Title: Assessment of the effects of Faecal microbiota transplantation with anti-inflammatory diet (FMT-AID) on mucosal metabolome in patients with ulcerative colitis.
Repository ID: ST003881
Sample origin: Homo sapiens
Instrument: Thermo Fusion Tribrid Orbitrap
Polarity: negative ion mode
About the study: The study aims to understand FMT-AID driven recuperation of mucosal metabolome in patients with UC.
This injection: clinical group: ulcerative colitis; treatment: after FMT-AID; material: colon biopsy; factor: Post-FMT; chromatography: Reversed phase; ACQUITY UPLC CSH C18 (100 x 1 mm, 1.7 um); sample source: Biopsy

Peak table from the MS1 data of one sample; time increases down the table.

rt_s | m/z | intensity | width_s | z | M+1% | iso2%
540 | 475.1961 | 1.4e5 | 5 | - | - | -
540 | 299.0315 | 1.3e5 | 21 | 1 | 17 | -
540 | 479.1390 | 1.0e5 | 5 | - | - | -
540 | 259.1821 | 6.3e4 | 9 | - | - | -
540 | 491.1605 | 6.2e4 | 5 | - | - | -
540 | 303.1720 | 3.9e4 | 9 | - | - | -
540 | 384.9360 | 3.5e4 | 74 | - | - | -
540 | 381.2041 | 2.9e4 | 9 | - | - | -
540 | 291.1720 | 2.7e4 | 7 | - | - | -
540 | 102.9335 | 2.3e4 | 115 | - | - | -
540 | 472.2383 | 2.2e4 | 17 | - | - | -
540 | 243.0334 | 1.7e4 | 106 | - | - | -
542 | 365.1977 | 9.7e4 | 7 | - | - | -
542 | 225.1135 | 4.9e4 | 14 | - | - | -
542 | 302.1978 | 3.1e4 | 12 | - | - | -
542 | 617.7387 | 2.5e4 | 42 | - | - | -
542 | 638.2770 | 2.3e4 | 9 | - | - | -
542 | 197.1184 | 1.7e4 | 19 | - | - | -
542 | 301.2026 | 1.6e4 | 17 | - | - | -
542 | 330.8997 | 1.5e4 | 81 | - | - | -
542 | 196.0616 | 1.4e4 | 28 | - | - | -
542 | 464.3158 | 1.1e4 | 23 | - | - | -
544 | 240.0517 | 1.4e5 | 14 | - | - | -
544 | 450.2080 | 9.9e4 | 7 | - | - | -
544 | 183.1027 | 6.6e4 | 7 | - | - | -
544 | 287.1506 | 5.3e4 | 9 | - | - | -
544 | 541.2669 | 3.1e4 | 14 | - | - | -
544 | 227.0904 | 2.5e4 | 10 | - | - | -
544 | 148.9389 | 2.2e4 | 154 | - | - | -
544 | 273.1712 | 2.2e4 | 52 | - | - | -
544 | 663.3189 | 2.0e4 | 7 | - | - | -
544 | 130.9470 | 1.2e4 | 9 | - | - | -
545 | 253.1086 | 1.7e5 | 7 | - | - | -
545 | 272.1873 | 1.7e5 | 7 | - | - | -
545 | 154.9906 | 1.4e5 | 9 | - | - | -
545 | 395.1833 | 1.1e5 | 7 | - | - | -
545 | 469.2468 | 5.9e4 | 7 | - | - | -
545 | 209.0821 | 4.8e4 | 7 | - | - | -
545 | 156.9876 | 4.2e4 | 7 | - | - | -
545 | 163.0400 | 3.7e4 | 107 | - | - | -
545 | 166.0510 | 3.1e4 | 10 | - | - | -
545 | 462.3000 | 2.4e4 | 53 | - | - | -
545 | 656.2879 | 2.4e4 | 16 | - | - | -
545 | 261.1138 | 2.2e4 | 17 | - | - | -
545 | 307.0285 | 2.2e4 | 86 | - | - | -
545 | 248.1296 | 2.1e4 | 10 | - | - | -
545 | 359.0350 | 1.9e4 | 58 | - | - | -
545 | 605.2998 | 1.9e4 | 9 | - | - | -
545 | 413.2555 | 1.8e4 | 23 | - | - | -
545 | 342.2293 | 1.1e4 | 10 | - | - | -
547 | 136.8916 | 1.1e5 | 71 | - | - | -
547 | 417.2140 | 6.0e4 | 10 | - | - | -
547 | 215.0516 | 5.5e4 | 9 | - | - | -
547 | 283.1556 | 4.9e4 | 16 | - | - | -
547 | 116.9302 | 3.9e4 | 37 | - | - | -
547 | 208.9216 | 3.2e4 | 59 | - | - | -
547 | 618.2405 | 2.1e4 | 40 | - | - | -
547 | 309.1752 | 1.9e4 | 10 | - | - | -
547 | 100.9351 | 1.7e4 | 45 | - | - | -
547 | 341.1151 | 1.5e4 | 10 | - | - | -
549 | 385.2240 | 1.9e5 | 7 | - | - | -
549 | 223.1342 | 4.8e4 | 7 | - | - | -
549 | 100.9260 | 1.7e4 | 108 | - | - | -
549 | 132.9001 | 1.7e4 | 52 | - | - | -
549 | 162.0196 | 1.4e4 | 54 | - | - | -
549 | 137.8918 | 1.2e4 | 49 | - | - | -
551 | 401.0886 | 6.6e4 | 7 | - | - | -
551 | 819.3846 | 5.6e4 | 9 | 1 | 50 | -
551 | 640.2921 | 4.7e4 | 12 | - | - | -
551 | 135.8947 | 3.9e4 | 77 | - | - | -
551 | 347.2447 | 3.8e4 | 9 | - | - | -
551 | 539.2510 | 2.5e4 | 12 | - | - | -
551 | 255.0730 | 2.3e4 | 7 | - | - | -
551 | 185.9112 | 2.1e4 | 64 | - | - | -
551 | 208.0618 | 1.8e4 | 12 | - | - | -
551 | 383.2085 | 1.6e4 | 23 | - | - | -
551 | 182.0094 | 1.2e4 | 23 | - | - | -
552 | 173.1184 | 1.8e5 | 7 | - | - | -
552 | 299.1657 | 8.4e4 | 12 | - | - | -
552 | 316.2135 | 7.5e4 | 9 | - | - | -
552 | 221.9868 | 5.1e4 | 44 | - | - | -
552 | 248.0438 | 4.3e4 | 7 | - | - | -
552 | 267.0880 | 4.0e4 | 10 | - | - | -
552 | 294.0495 | 3.8e4 | 7 | - | - | -
552 | 283.0212 | 3.4e4 | 7 | - | - | -
552 | 295.0468 | 3.1e4 | 7 | - | - | -
552 | 396.8919 | 2.6e4 | 50 | - | - | -
552 | 804.5750 | 2.1e4 | 14 | - | - | -
552 | 225.0327 | 2.0e4 | 12 | - | - | -
552 | 312.9929 | 1.6e4 | 99 | - | - | -
552 | 359.2083 | 1.4e4 | 9 | - | - | -
552 | 232.9928 | 1.4e4 | 52 | - | - | -
552 | 91.0053 | 1.2e4 | 19 | - | - | -
554 | 248.9607 | 1.8e5 | 87 | - | - | -
554 | 289.0700 | 1.0e5 | 9 | - | - | -
554 | 225.1499 | 8.8e4 | 7 | - | - | -
554 | 241.1449 | 8.6e4 | 12 | - | - | -
554 | 237.1138 | 7.1e4 | 7 | - | - | -
554 | 199.1341 | 6.5e4 | 9 | - | - | -
554 | 325.1667 | 5.3e4 | 19 | - | - | -
